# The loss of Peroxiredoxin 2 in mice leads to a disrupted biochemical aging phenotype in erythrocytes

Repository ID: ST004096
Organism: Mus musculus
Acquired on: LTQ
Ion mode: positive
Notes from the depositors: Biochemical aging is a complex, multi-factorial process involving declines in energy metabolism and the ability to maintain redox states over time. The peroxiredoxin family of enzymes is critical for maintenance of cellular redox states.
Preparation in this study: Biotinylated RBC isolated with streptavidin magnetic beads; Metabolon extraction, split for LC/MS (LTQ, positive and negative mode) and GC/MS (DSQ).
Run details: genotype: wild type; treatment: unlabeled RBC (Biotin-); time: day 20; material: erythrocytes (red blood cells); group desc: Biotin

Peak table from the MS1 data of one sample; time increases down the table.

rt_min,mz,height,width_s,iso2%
6.15,271.2,2.7e4,9,-
6.15,213.1,2.7e4,5,-
6.15,546.0,2.7e4,4,-
6.15,508.2,2.7e4,6,-
6.15,533.2,2.5e4,5,-
6.15,447.3,2.4e4,12,-
6.15,379.3,2.4e4,4,-
6.15,663.4,2.4e4,4,-
6.15,368.4,2.4e4,13,-
6.15,841.4,2.3e4,4,-
6.15,415.2,2.2e4,7,-
6.15,858.5,2.1e4,4,-
6.15,310.2,2.0e4,8,-
6.15,525.3,1.9e4,5,-
6.15,499.2,1.8e4,7,-
6.15,264.2,1.7e4,8,-
6.15,577.4,1.4e4,2,-
6.15,463.3,1.3e4,3,-
6.15,926.5,1.1e4,5,-
6.15,472.2,1.0e4,2,-
6.15,593.6,5.9e4,4,-
6.15,834.9,5.4e4,5,-
6.15,483.1,5.0e4,2,-
6.15,425.2,4.9e4,7,-
6.15,466.9,4.7e4,2,-
6.15,809.5,4.3e4,5,-
6.15,615.4,3.7e4,3,-
6.15,338.2,3.3e4,9,-
6.15,189.0,2.9e4,10,-
6.15,239.2,2.7e4,10,-
6.15,876.2,2.5e4,4,-
6.15,322.4,2.4e4,6,-
6.15,489.3,2.4e4,6,-
6.15,542.3,2.3e4,7,-
6.15,652.0,2.2e4,5,-
6.15,618.0,2.0e4,2,-
6.15,609.2,1.9e4,2,-
6.15,372.3,1.8e4,10,-
6.15,567.6,1.7e4,3,-
6.15,900.4,1.5e4,4,-
6.15,678.6,1.2e4,4,-
6.15,753.2,7.5e3,4,-
6.16,801.1,4.2e4,3,-
6.16,802.0,4.0e4,3,-
6.16,406.4,3.9e4,9,-
6.16,510.3,3.8e4,11,-
6.16,385.3,3.4e4,2,-
6.16,184.2,3.0e4,10,-
6.16,456.2,3.0e4,11,-
6.16,377.2,2.8e4,6,-
6.16,301.4,2.7e4,7,-
6.16,314.3,2.3e4,9,-
6.16,721.5,2.2e4,4,-
6.16,387.5,2.1e4,12,-
6.16,509.0,1.9e4,6,-
6.16,568.5,1.8e4,3,-
6.16,893.7,1.8e4,3,-
6.16,474.0,1.6e4,5,-
6.16,512.3,1.6e4,7,-
6.16,922.4,1.5e4,7,-
6.16,873.3,1.3e4,4,-
6.16,248.2,1.2e4,10,-
6.17,571.5,6.4e4,3,-
6.17,312.4,6.2e4,2,-
6.17,306.3,5.0e4,8,-
6.17,313.3,4.9e4,3,-
6.17,336.8,3.8e4,6,-
6.17,405.3,3.4e4,7,-
6.17,192.0,3.3e4,10,-
6.17,414.2,3.2e4,6,-
6.17,400.4,3.0e4,2,-
6.17,500.4,2.4e4,3,-
6.17,720.6,2.3e4,4,-
6.17,333.8,2.3e4,5,-
6.17,556.2,2.2e4,7,-
6.17,482.5,2.2e4,2,-
6.17,301.1,2.2e4,8,-
6.17,894.3,2.1e4,4,-
6.17,235.1,2.1e4,10,-
6.17,547.0,2.1e4,2,-
6.17,267.2,2.1e4,7,-
6.17,241.2,2.1e4,9,-
6.17,705.6,2.1e4,3,-
6.17,627.6,2.0e4,2,-
6.17,507.6,2.0e4,8,-
6.17,600.2,2.0e4,3,-
6.17,875.2,1.8e4,3,-
6.17,851.5,1.7e4,2,-
6.17,460.3,1.7e4,10,-
6.17,627.0,1.5e4,4,-
6.17,538.4,1.5e4,6,-
6.17,839.2,1.5e4,4,-
6.17,653.8,9.5e3,4,-
6.17,746.5,5.0e4,6,-
6.17,404.4,3.8e4,4,-
6.17,594.1,3.8e4,4,-
6.17,191.0,3.1e4,7,-
6.17,416.2,2.9e4,7,-
6.17,521.5,2.2e4,3,-
6.17,270.2,1.9e4,21,-
